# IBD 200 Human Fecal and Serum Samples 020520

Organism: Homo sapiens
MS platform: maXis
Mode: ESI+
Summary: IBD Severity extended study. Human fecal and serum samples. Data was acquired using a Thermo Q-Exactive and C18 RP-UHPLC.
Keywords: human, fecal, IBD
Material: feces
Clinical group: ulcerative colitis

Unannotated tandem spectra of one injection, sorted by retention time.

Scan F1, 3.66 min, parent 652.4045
| m/z | rel. int. |
|---|---|
| 89.059 | 84 |
| 133.086 | 100 |
| 177.110 | 34 |
| 229.097 | 22 |
| 427.242 | 25 |
| 635.381 | 20 |

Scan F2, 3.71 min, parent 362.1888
| m/z | rel. int. |
|---|---|
| 84.081 | 31 |
| 86.096 | 44 |
| 87.055 | 9 |
| 101.106 | 9 |
| 120.079 | 15 |
| 128.108 | 13 |
| 129.102 | 77 |
| 132.101 | 9 |
| 173.129 | 100 |
| 209.091 | 22 |
| 226.120 | 38 |
| 231.144 | 10 |
| 244.130 | 21 |
| 245.127 | 12 |
| 294.181 | 8 |
| 355.172 | 8 |
| 362.190 | 67 |

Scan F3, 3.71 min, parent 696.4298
| m/z | rel. int. |
|---|---|
| 89.060 | 84 |
| 133.086 | 100 |
| 134.093 | 18 |
| 175.096 | 27 |
| 177.111 | 53 |
| 397.233 | 18 |
| 679.425 | 36 |
| 696.435 | 16 |

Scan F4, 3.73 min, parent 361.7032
| m/z | rel. int. |
|---|---|
| 60.045 | 6 |
| 84.081 | 19 |
| 86.097 | 35 |
| 87.054 | 6 |
| 101.107 | 6 |
| 110.096 | 6 |
| 120.079 | 37 |
| 128.106 | 8 |
| 129.101 | 100 |
| 130.103 | 7 |
| 132.100 | 5 |
| 156.119 | 5 |
| 173.127 | 84 |
| 174.127 | 10 |
| 180.106 | 7 |
| 184.106 | 6 |
| 198.125 | 6 |
| 201.121 | 5 |
| 209.094 | 34 |
| 226.122 | 12 |
| 227.102 | 14 |
| 233.067 | 5 |
| 241.133 | 5 |
| 244.126 | 20 |
| 258.162 | 7 |
| 273.163 | 5 |
| 357.188 | 6 |
| 359.184 | 8 |

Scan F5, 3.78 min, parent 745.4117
| m/z | rel. int. |
|---|---|
| 129.105 | 5 |
| 181.023 | 5 |
| 191.119 | 6 |
| 305.117 | 4 |
| 425.215 | 4 |
| 558.885 | 5 |
| 745.420 | 100 |

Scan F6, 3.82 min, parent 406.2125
| m/z | rel. int. |
|---|---|
| 133.085 | 6 |
| 144.078 | 5 |
| 274.132 | 5 |
| 406.216 | 100 |

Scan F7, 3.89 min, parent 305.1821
| m/z | rel. int. |
|---|---|
| 83.046 | 6 |
| 83.087 | 6 |
| 105.068 | 6 |
| 107.049 | 7 |
| 110.096 | 14 |
| 120.080 | 37 |
| 121.066 | 9 |
| 121.088 | 31 |
| 133.062 | 10 |
| 134.096 | 6 |
| 135.107 | 6 |
| 138.090 | 26 |
| 139.009 | 6 |
| 139.097 | 5 |
| 156.096 | 6 |
| 158.077 | 7 |
| 180.101 | 100 |
| 181.104 | 7 |

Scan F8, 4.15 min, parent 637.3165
| m/z | rel. int. |
|---|---|
| 343.165 | 34 |
| 344.172 | 100 |
| 345.175 | 20 |
| 469.256 | 15 |
| 470.262 | 8 |
| 510.221 | 3 |
| 512.238 | 15 |
| 513.239 | 5 |
| 637.323 | 30 |

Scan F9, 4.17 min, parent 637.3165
| m/z | rel. int. |
|---|---|
| 187.115 | 5 |
| 271.142 | 6 |
| 343.166 | 49 |
| 344.173 | 100 |
| 345.144 | 4 |
| 345.175 | 25 |
| 346.178 | 10 |
| 347.172 | 4 |
| 396.225 | 3 |
| 451.883 | 4 |
| 468.249 | 3 |
| 469.254 | 37 |
| 470.264 | 15 |
| 512.242 | 15 |
| 513.243 | 5 |
| 637.325 | 48 |

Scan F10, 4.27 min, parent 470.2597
| m/z | rel. int. |
|---|---|
| 126.093 | 8 |
| 156.077 | 4 |
| 166.085 | 12 |
| 177.071 | 3 |
| 194.079 | 3 |
| 271.144 | 3 |
| 272.156 | 3 |
| 285.137 | 3 |
| 285.158 | 3 |
| 303.162 | 3 |
| 344.172 | 4 |
| 345.181 | 100 |
| 346.188 | 20 |
| 366.067 | 3 |
| 468.297 | 4 |
| 470.266 | 34 |

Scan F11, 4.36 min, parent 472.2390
| m/z | rel. int. |
|---|---|
| 110.075 | 4 |
| 124.075 | 9 |
| 140.069 | 5 |
| 164.067 | 4 |
| 166.088 | 4 |
| 168.063 | 8 |
| 180.101 | 100 |
| 181.105 | 25 |
| 303.169 | 12 |
| 304.168 | 6 |
| 347.160 | 15 |

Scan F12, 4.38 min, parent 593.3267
| m/z | rel. int. |
|---|---|
| 126.092 | 5 |
| 166.084 | 5 |
| 308.149 | 3 |
| 337.162 | 3 |
| 343.165 | 100 |
| 344.174 | 92 |
| 345.178 | 42 |
| 346.181 | 13 |
| 466.240 | 3 |
| 467.233 | 6 |
| 468.248 | 48 |
| 469.257 | 47 |
| 470.260 | 20 |
| 591.273 | 5 |
| 591.321 | 9 |
| 593.334 | 65 |

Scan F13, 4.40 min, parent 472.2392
| m/z | rel. int. |
|---|---|
| 123.079 | 6 |
| 124.075 | 11 |
| 150.090 | 5 |
| 168.061 | 8 |
| 168.104 | 5 |
| 174.060 | 3 |
| 180.102 | 100 |
| 181.106 | 13 |
| 303.170 | 12 |
| 304.175 | 5 |
| 347.160 | 18 |
| 348.162 | 10 |
| 413.033 | 4 |

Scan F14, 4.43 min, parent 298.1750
| m/z | rel. int. |
|---|---|
| 83.085 | 45 |
| 106.064 | 10 |
| 122.097 | 20 |
| 124.074 | 18 |
| 126.092 | 100 |
| 134.095 | 10 |
| 152.071 | 21 |
| 166.087 | 76 |
| 178.086 | 22 |
| 180.099 | 13 |
| 211.120 | 15 |
| 212.135 | 23 |
| 213.133 | 15 |
| 238.107 | 10 |
| 267.145 | 10 |
| 270.136 | 10 |
| 272.152 | 22 |
| 281.198 | 9 |
| 285.160 | 65 |
| 286.160 | 12 |

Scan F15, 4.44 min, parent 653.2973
| m/z | rel. int. |
|---|---|
| 84.081 | 5 |
| 190.082 | 4 |
| 202.082 | 9 |
| 203.090 | 6 |
| 315.174 | 6 |
| 327.169 | 6 |
| 345.188 | 8 |
| 350.163 | 4 |
| 367.163 | 4 |
| 383.114 | 4 |
| 470.268 | 12 |
| 471.274 | 3 |
| 492.250 | 37 |
| 493.246 | 16 |
| 508.221 | 9 |
| 595.348 | 9 |
| 617.330 | 100 |
| 618.333 | 39 |
| 619.336 | 9 |
| 633.304 | 8 |

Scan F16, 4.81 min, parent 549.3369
| m/z | rel. int. |
|---|---|
| 89.059 | 5 |
| 127.035 | 2 |
| 133.085 | 5 |
| 138.092 | 3 |
| 189.043 | 2 |
| 299.175 | 46 |
| 300.183 | 100 |
| 301.186 | 21 |
| 302.207 | 4 |
| 424.263 | 15 |
| 425.266 | 23 |
| 426.269 | 16 |
| 427.281 | 3 |
| 549.343 | 23 |

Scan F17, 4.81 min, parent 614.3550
| m/z | rel. int. |
|---|---|
| 180.101 | 100 |
| 181.104 | 11 |
| 182.107 | 2 |
| 303.169 | 4 |
| 305.186 | 12 |

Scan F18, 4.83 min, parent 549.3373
| m/z | rel. int. |
|---|---|
| 299.175 | 48 |
| 300.182 | 100 |
| 301.186 | 17 |
| 302.189 | 3 |
| 424.256 | 10 |
| 425.269 | 16 |
| 426.274 | 4 |
| 549.343 | 19 |

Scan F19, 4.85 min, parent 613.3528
| m/z | rel. int. |
|---|---|
| 89.059 | 7 |
| 102.066 | 7 |
| 124.079 | 10 |
| 180.101 | 100 |
| 181.107 | 14 |
| 195.070 | 5 |
| 303.169 | 5 |
| 304.165 | 7 |
| 305.189 | 6 |
| 327.202 | 6 |
| 368.184 | 5 |

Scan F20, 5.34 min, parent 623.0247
| m/z | rel. int. |
|---|---|
| 269.938 | 7 |
| 289.941 | 6 |
| 329.958 | 4 |
| 331.955 | 12 |
| 351.960 | 8 |
| 393.972 | 17 |
| 395.969 | 5 |
| 413.974 | 8 |
| 415.970 | 18 |
| 416.961 | 4 |
| 455.989 | 18 |
| 457.984 | 8 |
| 475.991 | 29 |
| 477.989 | 35 |
| 540.006 | 94 |
| 541.005 | 9 |
| 558.022 | 26 |
| 623.033 | 100 |

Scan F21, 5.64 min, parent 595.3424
| m/z | rel. int. |
|---|---|
| 121.062 | 2 |
| 121.088 | 2 |
| 123.043 | 5 |
| 124.078 | 5 |
| 180.101 | 100 |
| 181.104 | 12 |
| 237.112 | 2 |
| 303.168 | 20 |
| 304.172 | 8 |
| 305.182 | 3 |
| 345.178 | 3 |
| 470.265 | 8 |
| 595.348 | 5 |

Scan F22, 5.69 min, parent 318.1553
| m/z | rel. int. |
|---|---|
| 138.093 | 6 |
| 180.102 | 100 |
| 181.111 | 8 |
| 201.093 | 6 |
| 206.047 | 54 |
| 207.050 | 6 |
| 210.044 | 6 |
| 224.058 | 16 |
| 242.075 | 8 |

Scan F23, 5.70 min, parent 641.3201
| m/z | rel. int. |
|---|---|
| 89.062 | 4 |
| 136.975 | 4 |
| 212.064 | 7 |
| 224.065 | 72 |
| 225.071 | 8 |
| 315.167 | 24 |
| 316.171 | 6 |
| 335.141 | 4 |
| 337.150 | 100 |
| 338.149 | 10 |
| 339.150 | 10 |
| 349.149 | 27 |
| 350.151 | 9 |
| 423.328 | 4 |
| 514.252 | 4 |
| 516.234 | 4 |
| 621.324 | 7 |
| 622.319 | 7 |
| 639.310 | 5 |
| 641.330 | 36 |

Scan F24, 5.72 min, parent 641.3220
| m/z | rel. int. |
|---|---|
| 180.105 | 4 |
| 209.077 | 5 |
| 211.092 | 4 |
| 212.063 | 9 |
| 224.065 | 45 |
| 294.155 | 4 |
| 315.168 | 26 |
| 337.149 | 100 |
| 338.154 | 34 |
| 349.148 | 33 |
| 355.162 | 6 |
| 496.241 | 9 |
| 584.987 | 4 |
| 621.333 | 9 |
| 639.292 | 5 |
| 641.323 | 50 |

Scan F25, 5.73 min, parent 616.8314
| m/z | rel. int. |
|---|---|
| 180.099 | 2 |
| 202.084 | 20 |
| 203.086 | 4 |
| 315.167 | 100 |
| 316.169 | 9 |
| 317.174 | 3 |
| 325.155 | 4 |
| 327.168 | 43 |
| 328.170 | 4 |
| 540.000 | 3 |

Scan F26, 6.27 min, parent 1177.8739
| m/z | rel. int. |
|---|---|
| 339.269 | 6 |
| 340.268 | 2 |
| 357.278 | 100 |
| 358.281 | 27 |
| 359.282 | 2 |
| 375.289 | 47 |
| 376.299 | 11 |
| 393.300 | 5 |
| 394.299 | 2 |
| 767.582 | 10 |
| 768.582 | 6 |
| 769.609 | 4 |
| 785.591 | 90 |
| 786.597 | 58 |
| 787.596 | 13 |
| 788.608 | 3 |

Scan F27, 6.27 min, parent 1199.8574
| m/z | rel. int. |
|---|---|
| 415.282 | 100 |
| 416.286 | 14 |
| 417.290 | 7 |
| 433.298 | 3 |
| 807.574 | 95 |
| 808.576 | 43 |
| 809.575 | 17 |
| 810.572 | 2 |

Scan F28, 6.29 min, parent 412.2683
| m/z | rel. int. |
|---|---|
| 119.085 | 12 |
| 161.131 | 15 |
| 181.121 | 12 |
| 196.139 | 10 |
| 235.171 | 11 |
| 243.211 | 10 |
| 261.187 | 9 |
| 262.198 | 8 |
| 339.270 | 18 |
| 357.278 | 100 |
| 358.283 | 16 |

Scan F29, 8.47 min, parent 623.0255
| m/z | rel. int. |
|---|---|
| 216.924 | 5 |
| 289.942 | 5 |
| 290.938 | 4 |
| 331.955 | 8 |
| 333.945 | 4 |
| 351.958 | 6 |
| 352.951 | 5 |
| 393.972 | 17 |
| 395.977 | 6 |
| 413.979 | 13 |
| 415.976 | 12 |
| 455.990 | 14 |
| 457.993 | 4 |
| 475.993 | 24 |
| 477.990 | 43 |
| 540.007 | 90 |
| 541.006 | 12 |
| 558.017 | 30 |
| 602.038 | 5 |
| 623.031 | 100 |

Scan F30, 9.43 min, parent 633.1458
| m/z | rel. int. |
|---|---|
| 90.977 | 7 |
| 123.040 | 11 |
| 137.056 | 11 |
| 147.005 | 7 |
| 158.965 | 6 |
| 179.062 | 6 |
| 181.083 | 12 |
| 186.895 | 5 |
| 195.099 | 5 |
| 200.952 | 8 |
| 223.094 | 5 |
| 226.953 | 10 |
| 253.100 | 5 |
| 362.856 | 5 |
| 633.152 | 100 |

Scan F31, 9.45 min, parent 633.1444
| m/z | rel. int. |
|---|---|
| 80.947 | 4 |
| 121.062 | 4 |
| 123.044 | 2 |
| 137.057 | 7 |
| 193.086 | 3 |
| 226.950 | 6 |
| 237.110 | 2 |
| 280.201 | 2 |
| 346.792 | 3 |
| 405.186 | 4 |
| 631.465 | 3 |
| 633.151 | 100 |

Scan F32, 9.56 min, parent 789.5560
| m/z | rel. int. |
|---|---|
| 123.042 | 3 |
| 151.073 | 3 |
| 197.077 | 4 |
| 209.079 | 3 |
| 223.092 | 3 |
| 237.109 | 6 |
| 243.938 | 3 |
| 279.121 | 3 |
| 305.172 | 3 |
| 320.866 | 3 |
| 321.128 | 3 |
| 352.900 | 5 |
| 785.857 | 3 |
| 789.564 | 100 |

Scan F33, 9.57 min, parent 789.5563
| m/z | rel. int. |
|---|---|
| 103.011 | 2 |
| 123.040 | 3 |
| 137.056 | 2 |
| 165.089 | 2 |
| 179.068 | 3 |
| 181.082 | 3 |
| 195.067 | 2 |
| 195.099 | 4 |
| 197.076 | 2 |
| 226.954 | 2 |
| 237.106 | 3 |
| 239.085 | 2 |
| 253.142 | 2 |
| 254.108 | 2 |
| 255.119 | 2 |
| 257.094 | 2 |
| 264.929 | 2 |
| 295.147 | 3 |
| 310.925 | 2 |
| 323.148 | 2 |
| 378.917 | 2 |
| 381.161 | 2 |
| 472.732 | 2 |
| 787.581 | 2 |
| 789.565 | 100 |

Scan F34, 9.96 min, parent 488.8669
| m/z | rel. int. |
|---|---|
| 82.944 | 25 |
| 90.976 | 30 |
| 123.042 | 41 |
| 137.060 | 28 |
| 158.963 | 61 |
| 162.997 | 24 |
| 179.068 | 39 |
| 179.104 | 23 |
| 191.026 | 20 |
| 197.078 | 28 |
| 209.076 | 28 |
| 216.922 | 82 |
| 218.918 | 45 |
| 221.117 | 19 |
| 223.096 | 22 |
| 226.949 | 100 |
| 227.951 | 25 |
| 253.109 | 20 |
| 265.097 | 25 |
| 284.807 | 20 |
| 486.366 | 20 |
| 486.401 | 60 |
| 487.216 | 36 |
| 487.305 | 19 |

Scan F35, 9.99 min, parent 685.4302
| m/z | rel. int. |
|---|---|
| 80.947 | 7 |
| 90.977 | 10 |
| 139.036 | 5 |
| 158.963 | 7 |
| 161.020 | 6 |
| 177.091 | 7 |
| 181.081 | 7 |
| 184.886 | 6 |
| 193.082 | 12 |
| 195.071 | 6 |
| 195.098 | 9 |
| 197.079 | 9 |
| 226.953 | 20 |
| 237.109 | 7 |
| 253.117 | 7 |
| 277.138 | 6 |
| 279.117 | 5 |
| 283.113 | 6 |
| 291.135 | 8 |
| 311.151 | 5 |
| 323.147 | 9 |
| 327.140 | 5 |
| 331.077 | 5 |
| 683.363 | 5 |
| 683.625 | 6 |
| 685.436 | 100 |

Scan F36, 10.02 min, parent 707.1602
| m/z | rel. int. |
|---|---|
| 80.949 | 3 |
| 123.043 | 5 |
| 177.088 | 3 |
| 191.032 | 3 |
| 193.085 | 6 |
| 194.126 | 3 |
| 195.098 | 7 |
| 200.953 | 9 |
| 211.091 | 4 |
| 216.926 | 4 |
| 226.954 | 5 |
| 251.092 | 3 |
| 251.121 | 3 |
| 253.110 | 4 |
| 271.120 | 3 |
| 310.832 | 4 |
| 336.931 | 4 |
| 353.155 | 3 |
| 360.174 | 3 |
| 367.172 | 3 |
| 368.144 | 3 |
| 393.219 | 3 |
| 405.189 | 4 |
| 405.223 | 3 |
| 704.555 | 3 |
| 707.168 | 100 |

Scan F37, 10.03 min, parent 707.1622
| m/z | rel. int. |
|---|---|
| 121.060 | 4 |
| 123.041 | 2 |
| 177.089 | 3 |
| 181.082 | 2 |
| 197.080 | 4 |
| 200.953 | 7 |
| 209.077 | 3 |
| 216.922 | 6 |
| 223.094 | 4 |
| 226.950 | 6 |
| 237.110 | 6 |
| 265.106 | 2 |
| 277.138 | 2 |
| 280.889 | 2 |
| 293.137 | 3 |
| 294.141 | 3 |
| 295.160 | 3 |
| 307.164 | 2 |
| 321.131 | 2 |
| 327.142 | 3 |
| 333.168 | 4 |
| 356.076 | 2 |
| 357.070 | 2 |
| 399.197 | 2 |
| 663.456 | 2 |
| 668.941 | 2 |
| 704.468 | 2 |
| 707.169 | 100 |

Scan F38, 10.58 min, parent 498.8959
| m/z | rel. int. |
|---|---|
| 90.976 | 8 |
| 123.041 | 13 |
| 137.057 | 14 |
| 158.964 | 31 |
| 163.072 | 4 |
| 164.081 | 7 |
| 179.066 | 6 |
| 181.085 | 4 |
| 193.083 | 4 |
| 197.081 | 6 |
| 211.092 | 7 |
| 221.118 | 7 |
| 223.088 | 6 |
| 226.952 | 100 |
| 227.953 | 5 |
| 237.106 | 8 |
| 253.104 | 8 |
| 265.138 | 5 |
| 269.134 | 5 |
| 279.152 | 5 |
| 295.150 | 8 |
| 309.176 | 4 |
| 311.146 | 6 |
| 327.145 | 4 |
| 351.175 | 4 |
| 367.173 | 6 |
| 496.299 | 5 |
| 497.233 | 17 |

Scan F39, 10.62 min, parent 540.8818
| m/z | rel. int. |
|---|---|
| 121.062 | 5 |
| 153.048 | 8 |
| 158.963 | 16 |
| 193.083 | 11 |
| 200.951 | 100 |
| 209.076 | 12 |
| 211.097 | 6 |
| 216.919 | 6 |
| 219.132 | 8 |
| 226.953 | 20 |
| 235.134 | 7 |
| 237.126 | 5 |
| 251.125 | 7 |
| 253.135 | 5 |
| 267.126 | 7 |
| 289.206 | 6 |
| 293.134 | 7 |
| 295.116 | 8 |
| 295.151 | 17 |
| 309.128 | 8 |
| 312.148 | 5 |
| 336.925 | 18 |
| 353.183 | 5 |
| 362.858 | 7 |
| 404.911 | 12 |
| 538.277 | 7 |
| 539.195 | 7 |
| 539.278 | 35 |

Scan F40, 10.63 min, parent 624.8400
| m/z | rel. int. |
|---|---|
| 123.038 | 2 |
| 137.056 | 5 |
| 158.961 | 2 |
| 164.081 | 2 |
| 193.080 | 2 |
| 216.921 | 8 |
| 218.916 | 4 |
| 226.950 | 9 |
| 265.102 | 2 |
| 267.120 | 2 |
| 295.150 | 2 |
| 323.150 | 3 |
| 352.896 | 2 |
| 397.180 | 3 |
| 439.226 | 2 |
| 457.984 | 4 |
| 475.991 | 5 |
| 477.992 | 5 |
| 540.006 | 10 |
| 541.006 | 3 |
| 558.019 | 3 |
| 622.028 | 100 |
| 623.030 | 18 |

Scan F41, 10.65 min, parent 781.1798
| m/z | rel. int. |
|---|---|
| 90.978 | 4 |
| 123.044 | 7 |
| 135.004 | 4 |
| 139.074 | 4 |
| 179.064 | 4 |
| 193.086 | 9 |
| 200.951 | 4 |
| 216.924 | 14 |
| 218.917 | 6 |
| 221.111 | 5 |
| 224.099 | 5 |
| 226.952 | 29 |
| 235.129 | 7 |
| 237.108 | 6 |
| 251.118 | 4 |
| 253.106 | 6 |
| 277.140 | 5 |
| 288.943 | 5 |
| 295.149 | 6 |
| 309.130 | 6 |
| 313.162 | 8 |
| 325.161 | 4 |
| 349.201 | 6 |
| 356.065 | 4 |
| 379.173 | 4 |
| 639.378 | 6 |
| 779.460 | 4 |
| 781.188 | 100 |

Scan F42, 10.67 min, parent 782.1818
| m/z | rel. int. |
|---|---|
| 123.041 | 17 |
| 137.060 | 12 |
| 158.965 | 29 |
| 178.097 | 11 |
| 179.062 | 12 |
| 179.103 | 11 |
| 191.028 | 10 |
| 197.078 | 13 |
| 216.921 | 32 |
| 226.950 | 28 |
| 235.131 | 13 |
| 237.109 | 20 |
| 253.102 | 18 |
| 293.136 | 10 |
| 309.126 | 10 |
| 311.148 | 11 |
| 335.172 | 12 |
| 344.215 | 10 |
| 362.929 | 13 |
| 410.859 | 14 |
| 442.214 | 13 |
| 449.243 | 14 |
| 457.004 | 10 |
| 479.225 | 11 |
| 480.026 | 12 |
| 550.271 | 13 |
| 782.187 | 100 |

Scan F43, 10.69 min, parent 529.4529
| m/z | rel. int. |
|---|---|
| 90.975 | 16 |
| 109.099 | 9 |
| 121.061 | 8 |
| 123.041 | 8 |
| 137.061 | 11 |
| 158.963 | 18 |
| 179.069 | 7 |
| 184.888 | 5 |
| 191.029 | 5 |
| 193.083 | 6 |
| 200.952 | 24 |
| 209.077 | 9 |
| 216.916 | 5 |
| 226.949 | 12 |
| 237.110 | 9 |
| 237.143 | 5 |
| 264.133 | 6 |
| 265.110 | 5 |
| 284.809 | 7 |
| 339.141 | 5 |
| 391.212 | 5 |
| 527.249 | 5 |
| 529.460 | 100 |

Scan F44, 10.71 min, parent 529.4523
| m/z | rel. int. |
|---|---|
| 80.947 | 6 |
| 90.976 | 27 |
| 121.062 | 6 |
| 123.041 | 10 |
| 139.075 | 7 |
| 158.962 | 20 |
| 179.066 | 11 |
| 181.083 | 7 |
| 193.085 | 5 |
| 197.081 | 6 |
| 200.951 | 30 |
| 207.102 | 7 |
| 209.082 | 9 |
| 216.922 | 6 |
| 223.092 | 11 |
| 226.952 | 15 |
| 251.083 | 11 |
| 267.121 | 7 |
| 295.158 | 5 |
| 335.146 | 6 |
| 527.439 | 19 |
| 529.457 | 100 |

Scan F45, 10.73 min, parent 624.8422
| m/z | rel. int. |
|---|---|
| 123.043 | 5 |
| 158.962 | 5 |
| 179.069 | 2 |
| 181.087 | 3 |
| 200.950 | 4 |
| 209.077 | 3 |
| 211.092 | 3 |
| 218.919 | 2 |
| 226.952 | 9 |
| 237.109 | 5 |
| 267.123 | 2 |
| 351.181 | 3 |
| 455.996 | 2 |
| 457.980 | 2 |
| 476.011 | 3 |
| 477.987 | 5 |
| 540.010 | 13 |
| 558.029 | 2 |
| 622.029 | 100 |
| 623.037 | 15 |

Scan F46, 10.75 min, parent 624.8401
| m/z | rel. int. |
|---|---|
| 90.976 | 2 |
| 121.061 | 2 |
| 123.041 | 2 |
| 209.078 | 2 |
| 216.924 | 4 |
| 221.116 | 3 |
| 226.953 | 9 |
| 253.103 | 2 |
| 323.151 | 2 |
| 393.968 | 2 |
| 475.996 | 2 |
| 477.982 | 2 |
| 540.004 | 14 |
| 541.010 | 2 |
| 558.017 | 3 |
| 622.031 | 100 |
| 623.033 | 13 |
| 623.319 | 3 |

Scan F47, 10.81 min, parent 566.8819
| m/z | rel. int. |
|---|---|
| 123.042 | 14 |
| 124.055 | 4 |
| 158.963 | 6 |
| 164.079 | 5 |
| 181.082 | 8 |
| 197.076 | 4 |
| 209.076 | 10 |
| 216.923 | 5 |
| 221.109 | 4 |
| 223.092 | 7 |
| 226.951 | 100 |
| 235.134 | 6 |
| 237.107 | 8 |
| 251.128 | 4 |
| 281.137 | 5 |
| 283.116 | 4 |
| 294.940 | 5 |
| 295.121 | 10 |
| 296.121 | 5 |
| 305.247 | 5 |
| 309.162 | 4 |
| 337.179 | 4 |
| 362.926 | 23 |
| 429.331 | 4 |
| 430.913 | 4 |
| 563.278 | 4 |
| 565.303 | 14 |
| 565.365 | 8 |

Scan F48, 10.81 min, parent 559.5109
| m/z | rel. int. |
|---|---|
| 80.947 | 6 |
| 90.976 | 28 |
| 123.040 | 9 |
| 137.054 | 6 |
| 158.964 | 32 |
| 169.045 | 7 |
| 177.082 | 6 |
| 179.064 | 7 |
| 193.085 | 10 |
| 197.079 | 11 |
| 216.922 | 39 |
| 217.083 | 6 |
| 224.130 | 6 |
| 226.949 | 46 |
| 230.986 | 5 |
| 231.064 | 7 |
| 231.100 | 5 |
| 237.109 | 13 |
| 252.877 | 5 |
| 255.120 | 5 |
| 267.120 | 6 |
| 299.093 | 9 |
| 557.481 | 22 |
| 559.518 | 100 |

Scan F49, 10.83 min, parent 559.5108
| m/z | rel. int. |
|---|---|
| 80.948 | 7 |
| 90.976 | 17 |
| 123.042 | 18 |
| 158.965 | 25 |
| 162.996 | 7 |
| 175.041 | 4 |
| 181.083 | 9 |
| 197.078 | 8 |
| 200.948 | 4 |
| 209.076 | 4 |
| 216.922 | 21 |
| 218.921 | 14 |
| 219.024 | 4 |
| 223.095 | 8 |
| 226.951 | 41 |
| 235.128 | 5 |
| 237.106 | 5 |
| 279.124 | 4 |
| 293.134 | 6 |
| 295.160 | 7 |
| 325.121 | 4 |
| 557.482 | 11 |
| 559.517 | 100 |

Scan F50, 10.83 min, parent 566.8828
| m/z | rel. int. |
|---|---|
| 90.977 | 4 |
| 123.043 | 7 |
| 124.049 | 3 |
| 158.963 | 18 |
| 194.090 | 3 |
| 195.061 | 4 |
| 195.100 | 4 |
| 197.078 | 4 |
| 206.890 | 4 |
| 216.920 | 5 |
| 218.916 | 6 |
| 226.951 | 100 |
| 237.110 | 8 |
| 251.087 | 7 |
| 251.126 | 5 |
| 279.123 | 3 |
| 293.134 | 5 |
| 294.936 | 8 |
| 323.188 | 3 |
| 362.926 | 16 |
| 430.338 | 5 |
| 430.919 | 4 |
| 431.913 | 3 |
| 437.215 | 4 |
| 497.273 | 4 |
| 564.606 | 4 |
| 565.259 | 6 |
| 565.305 | 9 |

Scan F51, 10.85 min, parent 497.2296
| m/z | rel. int. |
|---|---|
| 80.948 | 9 |
| 90.977 | 100 |
| 123.040 | 39 |
| 132.989 | 6 |
| 158.964 | 71 |
| 163.072 | 9 |
| 175.034 | 7 |
| 179.065 | 9 |
| 181.085 | 10 |
| 195.097 | 8 |
| 209.080 | 6 |
| 217.039 | 6 |
| 221.113 | 6 |
| 223.093 | 10 |
| 226.951 | 46 |
| 235.129 | 10 |
| 237.108 | 15 |
| 249.110 | 12 |
| 251.126 | 8 |
| 253.137 | 8 |
| 267.121 | 8 |
| 293.132 | 11 |
| 318.787 | 9 |
| 336.802 | 10 |
| 363.794 | 9 |
| 407.201 | 7 |
| 408.786 | 7 |
| 494.236 | 9 |
